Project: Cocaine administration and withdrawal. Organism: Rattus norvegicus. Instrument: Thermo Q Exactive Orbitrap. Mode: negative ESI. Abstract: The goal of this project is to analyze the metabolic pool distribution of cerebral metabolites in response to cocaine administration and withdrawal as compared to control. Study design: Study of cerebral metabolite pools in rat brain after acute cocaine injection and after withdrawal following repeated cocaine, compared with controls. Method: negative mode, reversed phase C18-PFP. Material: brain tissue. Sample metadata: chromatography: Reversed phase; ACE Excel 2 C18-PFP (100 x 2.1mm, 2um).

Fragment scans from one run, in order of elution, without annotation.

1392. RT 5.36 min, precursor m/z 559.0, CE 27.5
(329.8,100.0) (326.0,53.2) (475.7,41.1) (392.5,34.5) (472.5,26.9) (279.0,25.1) (476.4,24.4) (541.6,22.9) (396.2,22.3) (297.4,21.8)

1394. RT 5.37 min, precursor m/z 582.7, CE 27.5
(279.3,100.0) (280.1,3.6) (451.5,2.4) (224.7,1.3)

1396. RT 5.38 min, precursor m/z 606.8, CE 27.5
(303.2,100.0) (279.2,56.8) (259.3,12.0) (304.3,4.4) (285.2,3.7) (280.3,3.6) (606.5,2.0) (305.2,1.8) (260.3,1.5) (535.5,1.3)

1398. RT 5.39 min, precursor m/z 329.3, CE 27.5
(285.2,100.0) (231.2,5.1) (311.2,3.5) (251.3,2.1)

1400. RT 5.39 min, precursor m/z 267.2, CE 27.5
(249.3,100.0) (267.3,73.4) (250.2,10.4) (198.7,3.2) (231.2,3.0) (97.5,1.6) (197.2,1.1)

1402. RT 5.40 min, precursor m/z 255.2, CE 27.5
(255.2,100.0) (237.3,11.6)

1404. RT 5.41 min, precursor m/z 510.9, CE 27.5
(281.2,100.0) (282.3,28.9) (227.0,12.6) (153.0,9.0) (283.2,3.4) (468.0,2.2) (492.5,1.8) (496.4,1.6) (244.9,1.4) (423.4,1.3)

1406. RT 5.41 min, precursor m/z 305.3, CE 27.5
(261.3,100.0) (287.2,26.7) (303.3,6.9) (207.2,6.4) (288.3,6.2) (285.2,4.8) (262.3,2.9) (219.1,2.4) (286.6,1.8) (233.3,1.7)

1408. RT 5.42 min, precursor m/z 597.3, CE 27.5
(281.3,100.0) (417.2,60.4) (315.1,47.3) (241.0,36.7) (282.3,18.1) (418.4,10.3) (223.0,3.0) (435.3,3.0) (316.1,2.7) (242.1,1.5)

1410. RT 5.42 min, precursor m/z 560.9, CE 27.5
(281.3,100.0) (279.2,83.8) (255.4,62.0) (297.2,36.5) (427.3,24.5) (280.2,9.0) (515.6,8.1) (428.2,7.8) (282.3,6.2) (488.8,4.7)

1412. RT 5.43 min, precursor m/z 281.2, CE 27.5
(263.2,100.0) (281.3,58.4) (264.4,8.3) (97.0,3.8) (111.2,3.7) (155.3,3.3) (112.8,3.0) (245.1,2.3) (208.4,1.6) (149.2,1.1)

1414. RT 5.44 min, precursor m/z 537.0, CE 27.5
(435.4,100.0) (492.6,64.3) (281.2,55.6) (253.2,49.5) (519.5,46.4) (256.2,32.9) (282.4,23.6) (535.4,22.4) (405.5,20.5) (447.3,17.5)

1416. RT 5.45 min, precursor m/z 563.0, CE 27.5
(519.5,100.0) (281.2,76.3) (561.4,59.8) (520.8,46.9) (336.9,41.3) (503.7,40.8) (226.3,39.9) (562.6,39.8) (282.4,33.4) (255.4,30.0)

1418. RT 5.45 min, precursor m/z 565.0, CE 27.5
(281.5,100.0) (282.3,64.6) (280.9,2.4) (283.2,1.9)

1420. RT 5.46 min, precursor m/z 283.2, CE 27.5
(264.3,100.0) (283.2,54.6) (265.2,12.2) (220.8,4.1) (246.4,3.0) (109.6,2.8) (182.0,2.6) (112.0,2.3) (261.9,1.8) (82.1,1.7)

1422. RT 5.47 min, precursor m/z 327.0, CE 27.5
(283.3,100.0) (281.2,70.9) (182.9,34.0) (184.0,24.4) (309.1,20.2) (185.0,17.4) (282.6,10.3) (262.2,5.5) (240.1,4.9) (191.2,4.6)

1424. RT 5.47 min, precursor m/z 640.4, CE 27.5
(478.3,100.0) (479.4,17.0) (281.3,6.5) (550.3,4.0) (520.3,2.4) (282.3,1.1)

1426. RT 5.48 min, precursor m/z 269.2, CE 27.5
(269.3,100.0) (251.4,34.2) (252.2,1.2)

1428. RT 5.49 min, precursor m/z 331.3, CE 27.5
(287.3,100.0) (313.3,28.8) (233.2,15.3) (288.4,10.3) (314.3,6.6) (295.2,2.2) (234.3,1.3)

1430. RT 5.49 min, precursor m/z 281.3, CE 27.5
(281.3,100.0) (263.4,85.2) (264.4,9.3) (97.1,3.3) (244.7,1.6) (265.1,1.5) (169.0,0.9) (151.1,0.9)

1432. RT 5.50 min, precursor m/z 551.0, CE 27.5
(281.3,100.0) (500.2,61.0) (533.5,31.8) (477.9,23.8) (505.3,16.9) (517.4,16.7) (268.2,15.3) (479.1,13.5) (531.6,13.4) (283.1,13.1)

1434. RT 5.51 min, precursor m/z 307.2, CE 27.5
(289.3,100.0) (290.2,10.7) (287.3,5.2) (271.1,2.9) (233.3,2.6) (307.3,2.5) (261.6,1.0)

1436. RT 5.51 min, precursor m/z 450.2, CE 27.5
(253.3,100.0) (254.2,7.0) (196.0,1.4)

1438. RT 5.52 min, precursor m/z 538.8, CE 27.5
(405.4,100.0) (450.4,50.3) (406.4,34.4) (519.7,22.2) (493.2,21.5) (449.0,19.3) (505.3,18.4) (477.3,17.3) (255.3,15.6) (282.6,15.2)

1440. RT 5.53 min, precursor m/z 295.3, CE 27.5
(277.3,100.0) (278.3,28.4) (177.2,19.2) (295.2,11.7) (281.3,4.7) (123.1,3.8) (111.0,3.3) (169.1,2.7) (267.1,2.6) (225.0,2.4)

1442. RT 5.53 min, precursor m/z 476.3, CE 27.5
(279.2,100.0) (280.4,2.4) (214.1,2.2)

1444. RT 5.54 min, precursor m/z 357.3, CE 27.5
(313.3,100.0) (259.2,10.5) (339.3,8.9) (279.3,7.6) (314.3,3.9) (340.2,1.6)

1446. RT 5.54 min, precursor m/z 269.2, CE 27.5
(269.2,100.0) (251.3,50.7) (236.3,4.6) (224.9,3.2) (253.6,2.9) (226.2,2.5) (135.0,2.1) (133.1,1.9) (197.2,1.8) (195.1,1.8)

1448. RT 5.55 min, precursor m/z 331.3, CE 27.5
(313.3,100.0) (314.3,16.3) (331.2,3.2)

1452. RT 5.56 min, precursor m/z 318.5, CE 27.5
(298.5,100.0) (299.5,27.5) (297.6,21.3)

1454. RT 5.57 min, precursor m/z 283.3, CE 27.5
(283.2,100.0) (265.2,53.7) (266.2,11.7) (211.3,5.8) (264.4,4.1)

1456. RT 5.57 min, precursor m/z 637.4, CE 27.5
(318.5,100.0) (317.6,73.5) (505.5,54.5) (506.5,20.8) (295.5,15.4) (588.6,7.8) (589.5,7.0) (319.6,3.9) (394.6,3.8) (382.5,3.4)

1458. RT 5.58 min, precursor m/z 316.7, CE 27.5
(297.3,100.0) (296.3,29.6) (298.8,2.7)

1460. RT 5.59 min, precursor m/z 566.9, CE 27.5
(522.2,100.0) (522.8,78.1) (551.0,71.3) (311.4,67.2) (484.6,58.7) (523.6,53.6) (295.0,52.8) (539.6,52.3) (313.6,46.8) (549.6,36.2)

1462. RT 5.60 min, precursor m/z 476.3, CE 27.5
(279.2,100.0) (280.3,4.2) (196.0,1.9) (214.1,1.2)

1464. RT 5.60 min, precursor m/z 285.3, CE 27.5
(266.4,100.0) (285.3,30.8) (267.4,5.4)

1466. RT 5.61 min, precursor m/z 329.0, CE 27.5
(311.3,100.0) (310.7,39.9) (285.2,30.7) (312.4,25.5) (328.7,7.6) (296.4,3.6) (293.4,3.4) (309.3,3.4) (297.3,3.2) (313.7,3.0)

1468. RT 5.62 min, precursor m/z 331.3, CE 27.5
(313.3,100.0) (314.3,14.5) (331.3,3.0) (284.3,2.0)

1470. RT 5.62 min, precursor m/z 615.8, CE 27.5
(283.2,100.0) (582.3,4.7) (598.7,4.7) (406.5,3.7) (297.2,2.8) (434.2,2.7) (197.1,2.6) (281.4,2.3) (298.4,2.3) (571.6,2.1)

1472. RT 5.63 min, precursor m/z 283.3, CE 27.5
(265.1,100.0) (283.3,48.4) (266.4,10.6) (265.8,1.4)

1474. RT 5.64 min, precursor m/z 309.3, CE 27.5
(291.2,100.0) (309.2,29.0) (292.0,25.8) (80.5,10.6) (180.9,8.0) (169.1,7.8) (289.4,6.6) (154.9,5.3) (190.9,3.6) (111.4,3.1)

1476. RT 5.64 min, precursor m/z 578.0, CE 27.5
(431.2,100.0) (516.4,36.0) (457.3,10.3) (515.7,6.3) (502.7,1.4) (458.3,1.0) (501.8,1.0)

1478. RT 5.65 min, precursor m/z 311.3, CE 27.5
(292.3,100.0) (293.4,35.8) (198.2,15.8) (183.1,15.6) (184.2,12.3) (291.2,10.4) (275.4,10.3) (212.3,9.8) (209.2,9.0) (268.4,7.7)

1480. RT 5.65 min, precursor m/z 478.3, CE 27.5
(281.3,100.0) (214.0,1.1)

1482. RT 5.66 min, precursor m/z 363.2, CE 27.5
(271.2,100.0) (289.2,55.6)

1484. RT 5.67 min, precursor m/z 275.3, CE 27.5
(231.1,100.0) (177.1,13.3) (257.3,12.6) (232.2,1.4) (203.1,1.3) (258.1,1.0)

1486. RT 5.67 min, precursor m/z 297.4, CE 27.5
(279.2,100.0) (297.3,31.8) (280.3,22.0) (265.1,4.8) (281.1,3.8) (183.1,3.4) (204.5,3.0) (254.3,1.8) (223.1,1.2) (293.3,1.2)

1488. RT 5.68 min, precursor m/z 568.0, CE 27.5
(407.3,100.0) (433.2,2.4)

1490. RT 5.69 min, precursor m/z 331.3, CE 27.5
(313.4,100.0) (314.3,15.7) (331.3,3.7)

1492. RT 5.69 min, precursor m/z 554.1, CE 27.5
(407.2,100.0) (433.3,4.0) (492.4,1.3) (478.3,1.0)

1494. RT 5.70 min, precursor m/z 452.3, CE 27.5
(255.2,100.0) (256.3,11.7) (196.1,1.9) (214.1,1.4)

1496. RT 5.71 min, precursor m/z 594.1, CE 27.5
(433.4,100.0) (532.1,9.9) (518.2,7.5) (315.0,7.0) (326.4,4.5) (499.2,4.3) (279.3,4.0) (459.0,3.3) (500.3,3.0) (566.5,3.0)

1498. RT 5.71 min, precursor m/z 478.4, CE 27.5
(281.2,100.0) (282.3,3.5) (214.0,1.0)

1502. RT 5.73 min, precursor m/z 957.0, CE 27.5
(478.3,100.0) (281.3,11.3)

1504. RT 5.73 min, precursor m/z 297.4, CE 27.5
(279.2,100.0) (297.4,43.3) (280.3,24.8) (228.2,6.5) (213.2,5.2) (202.0,3.8) (176.9,3.4) (93.2,3.3) (214.4,3.0) (240.2,2.7)

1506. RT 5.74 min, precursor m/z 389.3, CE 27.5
(297.1,100.0) (315.1,81.2) (271.2,3.4) (147.0,1.7) (243.1,1.0)

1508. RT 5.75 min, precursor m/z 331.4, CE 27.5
(313.3,100.0) (314.3,15.3) (331.3,2.9)

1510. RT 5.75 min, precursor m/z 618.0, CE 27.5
(599.4,100.0) (600.6,57.4) (584.6,39.0) (555.6,37.1) (598.8,35.9) (406.3,34.3) (352.3,31.8) (408.5,23.3) (280.2,22.7) (540.6,18.6)

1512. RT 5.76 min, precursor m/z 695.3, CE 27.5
(417.3,100.0) (277.2,62.4) (418.2,11.4) (392.3,10.6) (477.2,6.5) (320.3,5.8) (435.3,5.3) (278.2,5.2) (257.2,3.7) (393.3,2.8)

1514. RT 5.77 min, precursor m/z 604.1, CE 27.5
(457.3,100.0) (542.3,66.2) (483.2,12.2) (586.6,3.3) (529.4,2.6) (528.4,2.6) (338.4,2.5) (585.8,2.5) (484.2,2.5) (285.4,1.4)

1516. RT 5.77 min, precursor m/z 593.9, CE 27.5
(326.3,100.0) (325.2,73.2) (499.2,62.2) (566.3,56.2) (575.3,51.1) (576.4,43.7) (549.4,42.3) (531.9,40.8) (282.3,39.8) (500.1,37.7)

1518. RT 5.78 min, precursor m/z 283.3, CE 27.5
(265.2,100.0) (174.0,72.0) (199.0,38.8) (187.2,25.8) (135.0,21.4) (266.3,20.1) (82.9,14.6) (159.1,11.5) (263.1,10.8) (189.1,10.1)

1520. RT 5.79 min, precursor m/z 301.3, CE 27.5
(257.2,100.0) (203.2,6.0) (283.2,3.7) (163.1,1.1)

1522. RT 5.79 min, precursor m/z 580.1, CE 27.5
(433.2,100.0) (518.3,6.0) (459.3,5.0) (504.3,1.2)

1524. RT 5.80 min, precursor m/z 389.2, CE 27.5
(297.2,100.0) (315.2,79.2) (271.2,3.3) (147.1,1.6) (243.2,1.4)

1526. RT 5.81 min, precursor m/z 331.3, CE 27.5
(313.2,100.0) (314.3,23.3) (331.3,4.9)

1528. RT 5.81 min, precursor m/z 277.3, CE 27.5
(233.3,100.0) (259.2,33.6) (179.2,4.9) (260.3,3.8) (257.3,3.2) (234.3,3.1) (275.3,2.7) (205.0,2.3) (261.3,1.5) (191.0,1.3)

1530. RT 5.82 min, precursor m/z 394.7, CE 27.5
(338.3,100.0) (377.3,64.5) (351.4,59.2) (376.4,40.6) (350.6,28.7) (380.4,27.1) (334.0,23.7) (309.4,23.7) (363.2,22.7) (378.0,19.8)

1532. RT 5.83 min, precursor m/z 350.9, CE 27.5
(233.3,100.0) (277.2,34.1) (259.2,23.1) (335.2,11.7) (336.3,10.2) (337.3,2.1) (330.5,2.0) (321.3,1.2) (317.5,1.1)

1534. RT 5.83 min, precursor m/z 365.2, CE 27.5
(273.2,100.0) (291.2,42.6)

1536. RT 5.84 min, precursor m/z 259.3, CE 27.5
(239.2,100.0) (82.9,52.0) (231.2,41.5) (96.9,40.5) (109.0,36.5) (159.0,26.7) (203.2,21.1) (146.0,20.7) (163.1,20.6) (241.2,19.1)

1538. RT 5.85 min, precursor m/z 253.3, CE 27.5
(253.2,100.0) (235.3,17.5) (236.2,2.6) (234.0,2.0) (207.1,1.3) (225.2,1.2) (96.9,1.0) (208.2,0.7) (95.0,0.7) (178.2,0.6)

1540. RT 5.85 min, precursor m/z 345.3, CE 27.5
(313.3,100.0) (314.4,11.1) (331.2,3.5)

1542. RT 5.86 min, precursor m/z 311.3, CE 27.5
(293.4,100.0) (294.4,27.5) (311.1,22.5) (184.0,11.7) (292.4,8.3) (183.1,3.9) (198.3,1.4) (248.1,1.2) (247.2,1.1) (236.0,1.0)

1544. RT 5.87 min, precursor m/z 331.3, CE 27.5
(313.3,100.0) (314.3,21.5) (331.3,4.8)

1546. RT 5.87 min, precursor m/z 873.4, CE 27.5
(741.7,100.0) (726.7,19.7) (712.5,11.1) (752.6,3.0) (742.8,2.6) (812.5,1.9) (811.6,1.8) (813.8,1.6) (279.2,1.3) (832.2,1.3)

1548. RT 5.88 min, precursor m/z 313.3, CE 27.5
(294.3,100.0) (295.2,45.3) (229.2,36.3) (227.8,8.4) (239.4,6.9) (193.1,6.0) (258.2,4.9) (296.2,4.8) (299.3,3.8) (152.0,3.2)

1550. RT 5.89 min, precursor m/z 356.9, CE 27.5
(313.2,100.0) (339.2,20.3) (314.4,15.0) (295.2,14.7) (342.3,8.2) (337.9,7.1) (325.3,5.4) (259.3,5.0) (309.5,4.9) (334.6,4.9)

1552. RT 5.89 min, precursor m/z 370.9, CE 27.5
(353.3,100.0) (253.2,95.2) (313.3,57.7) (326.8,37.7) (354.2,26.3) (311.2,25.5) (297.4,21.0) (352.4,19.2) (226.9,15.4) (349.7,14.7)

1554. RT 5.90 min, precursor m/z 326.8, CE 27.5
(283.3,100.0) (309.2,90.4) (183.0,13.2) (295.2,11.4) (185.0,10.2) (184.2,9.2) (307.3,8.1) (325.3,6.8) (291.2,6.0) (293.9,5.3)

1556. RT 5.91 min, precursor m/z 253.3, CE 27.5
(253.2,100.0) (235.1,35.2) (236.4,10.0) (125.2,1.4) (182.9,1.3) (111.0,1.2) (211.1,0.9) (83.1,0.6)

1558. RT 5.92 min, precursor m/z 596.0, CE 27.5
(435.3,100.0) (505.4,44.7) (463.4,38.0) (506.3,24.2) (464.4,19.2) (415.3,12.4) (579.4,8.5) (576.9,6.5) (279.3,5.2) (315.1,4.6)

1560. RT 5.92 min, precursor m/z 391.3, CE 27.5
(299.2,100.0) (317.3,48.3) (273.2,1.9) (147.0,1.4)

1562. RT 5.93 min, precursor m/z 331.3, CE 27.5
(313.3,100.0) (314.2,18.5) (331.3,3.9)

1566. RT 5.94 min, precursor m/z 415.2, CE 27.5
(341.3,100.0) (323.2,92.2) (297.3,11.1) (281.3,1.8) (371.2,1.5) (183.1,1.5) (397.1,1.4) (269.3,1.3) (279.2,1.3) (217.2,1.1)

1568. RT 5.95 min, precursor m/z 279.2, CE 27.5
(261.2,100.0) (262.3,17.2) (259.3,6.2) (243.2,4.4) (279.4,2.8) (83.0,1.5) (97.1,1.1)

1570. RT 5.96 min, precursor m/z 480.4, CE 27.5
(409.3,100.0) (424.3,66.3) (408.6,15.6) (423.3,9.2) (425.3,7.7) (437.3,4.4) (421.4,2.2) (255.2,1.4)

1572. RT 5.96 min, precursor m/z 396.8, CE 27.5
(369.2,100.0) (377.4,81.1) (351.4,24.5) (323.3,18.9) (366.4,18.5) (378.5,17.6) (379.5,16.7) (337.9,16.2) (255.1,14.9) (352.6,14.2)

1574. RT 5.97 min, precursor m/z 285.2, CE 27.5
(267.2,100.0) (174.0,97.3) (268.2,22.0) (201.1,19.1) (189.1,13.4) (159.1,11.7) (161.0,8.1) (175.1,7.2) (265.1,6.5) (123.0,6.0)

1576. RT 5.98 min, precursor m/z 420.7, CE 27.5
(387.3,100.0) (403.4,94.5) (329.3,58.2) (391.3,40.6) (347.0,40.5) (389.3,36.7) (401.2,35.7) (392.5,30.8) (327.4,29.7) (378.4,29.5)

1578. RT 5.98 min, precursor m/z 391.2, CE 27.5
(299.2,100.0) (317.2,43.9) (273.2,2.8) (147.1,1.5)

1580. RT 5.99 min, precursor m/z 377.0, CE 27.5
(259.2,100.0) (303.1,77.4) (285.2,23.1)

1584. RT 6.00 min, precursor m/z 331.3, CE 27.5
(313.3,100.0) (314.3,13.5) (331.2,2.9)

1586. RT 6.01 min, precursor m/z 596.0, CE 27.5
(463.3,100.0) (505.4,86.1) (464.5,18.9) (506.5,15.5) (577.2,14.1) (315.3,12.6) (415.4,11.9) (495.5,11.3) (279.2,11.3) (551.2,10.7)

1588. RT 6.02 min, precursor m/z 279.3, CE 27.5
(261.2,100.0) (262.3,18.8) (259.1,5.5) (279.2,3.2) (243.3,2.3) (260.1,1.2) (97.0,1.1)

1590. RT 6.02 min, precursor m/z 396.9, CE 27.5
(369.3,100.0) (377.4,32.8) (368.5,24.1) (378.4,21.0) (341.5,19.3) (370.3,18.7) (340.4,16.5) (353.2,15.3) (352.2,14.4) (379.4,11.5)

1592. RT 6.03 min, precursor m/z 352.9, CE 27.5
(335.9,100.0) (337.4,90.6) (235.2,61.6) (336.8,57.7) (279.1,45.4) (323.8,26.6) (347.2,17.6) (339.2,16.3) (338.3,11.5) (265.1,11.5)

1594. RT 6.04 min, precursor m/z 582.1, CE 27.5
(435.3,100.0) (461.3,5.1) (520.4,1.3)

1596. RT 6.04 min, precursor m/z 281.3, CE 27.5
(262.2,100.0) (263.3,11.8) (260.4,6.8) (244.2,3.5) (281.3,2.4) (84.1,1.1) (264.3,1.1) (97.1,1.1)

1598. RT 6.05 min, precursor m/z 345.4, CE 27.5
(313.4,100.0) (314.3,15.2) (331.3,3.5)

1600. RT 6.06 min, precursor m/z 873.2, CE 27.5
(741.6,100.0) (871.5,3.3) (726.6,2.5) (811.7,1.8) (797.7,1.7) (812.7,1.1)

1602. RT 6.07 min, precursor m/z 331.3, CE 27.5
(313.3,100.0) (314.3,23.2) (331.3,5.1) (286.3,1.0)

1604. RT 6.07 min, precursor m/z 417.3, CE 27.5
(343.3,100.0) (325.2,34.9)

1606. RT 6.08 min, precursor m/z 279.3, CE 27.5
(261.3,100.0) (262.3,19.9) (259.3,6.8) (243.3,4.1) (260.3,2.9) (234.2,2.2) (182.2,1.5) (233.3,1.4) (235.4,1.4) (169.2,1.1)

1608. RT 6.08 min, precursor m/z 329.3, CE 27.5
(285.3,100.0) (311.3,8.6) (231.2,8.2) (286.3,3.3) (251.3,3.3) (312.3,2.1) (205.2,1.5)

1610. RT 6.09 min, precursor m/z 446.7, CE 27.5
(313.4,100.0) (415.3,34.7) (314.3,22.4) (427.4,13.3) (416.3,11.5) (191.0,9.4) (315.3,5.3) (295.3,4.7) (428.5,4.5) (417.4,3.6)

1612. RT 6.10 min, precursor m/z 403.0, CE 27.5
(313.3,100.0) (387.2,97.2) (329.3,45.7) (285.4,42.4) (311.3,13.6) (149.0,8.0) (388.3,5.9) (385.4,5.9) (284.6,5.0) (328.7,4.8)

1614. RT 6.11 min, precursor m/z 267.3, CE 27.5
(267.2,100.0) (249.1,61.3) (250.3,22.0) (133.1,4.5) (181.1,4.1) (247.2,3.4) (239.4,2.6) (223.2,2.6) (221.9,2.6) (97.0,2.4)

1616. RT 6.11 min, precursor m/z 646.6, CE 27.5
(390.4,100.0) (616.7,82.1) (627.6,75.1) (365.4,56.8) (628.7,40.3) (617.8,35.1) (364.4,33.7) (614.6,31.1) (392.5,25.3) (391.4,24.9)

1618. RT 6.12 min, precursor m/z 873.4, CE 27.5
(726.6,100.0) (741.7,95.8) (752.6,13.9) (811.7,8.0) (712.5,6.0) (742.6,2.2) (871.6,2.2) (812.7,2.0) (796.6,1.5) (813.6,1.5)

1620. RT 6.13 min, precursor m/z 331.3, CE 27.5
(313.2,100.0) (314.3,21.7) (331.2,5.0)

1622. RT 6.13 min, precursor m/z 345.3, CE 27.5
(313.3,100.0) (314.2,19.3) (331.3,5.3) (327.2,1.2) (332.3,1.1)

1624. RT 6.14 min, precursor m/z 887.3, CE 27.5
(581.3,100.0) (738.6,64.7) (419.3,64.4) (283.2,44.1) (823.7,40.8) (765.6,35.7) (824.6,31.7) (826.7,27.5) (764.6,24.5) (582.3,24.0)

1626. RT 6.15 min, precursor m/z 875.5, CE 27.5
(726.6,100.0) (727.7,57.5) (741.6,46.7) (742.7,24.0) (752.6,10.4) (743.7,10.4) (753.7,10.3) (712.5,7.1) (811.7,3.7) (713.6,2.7)

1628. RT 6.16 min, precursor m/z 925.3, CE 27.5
(837.2,100.0) (663.2,29.7) (838.2,16.4) (487.2,9.1) (664.2,7.7) (903.6,7.0) (762.5,4.8) (864.2,3.7) (494.3,3.0) (863.4,2.9)

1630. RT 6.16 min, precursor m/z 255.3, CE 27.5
(255.2,100.0) (237.3,28.8) (225.5,3.7) (211.0,3.0) (209.2,2.9) (236.0,2.4) (196.1,2.2) (238.3,2.2) (223.2,2.2) (195.1,1.8)

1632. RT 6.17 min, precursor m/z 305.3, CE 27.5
(261.3,100.0) (287.2,40.3) (303.4,7.9) (207.2,5.4) (262.4,4.9) (286.5,4.6) (285.4,4.3) (288.4,3.2) (219.2,2.1) (289.4,2.0)

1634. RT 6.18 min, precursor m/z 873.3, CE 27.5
(741.7,100.0) (726.7,82.1) (752.6,10.4) (811.7,6.7) (726.1,4.5) (812.8,3.3) (871.5,2.5) (810.6,2.0) (712.4,2.0) (753.5,2.0)
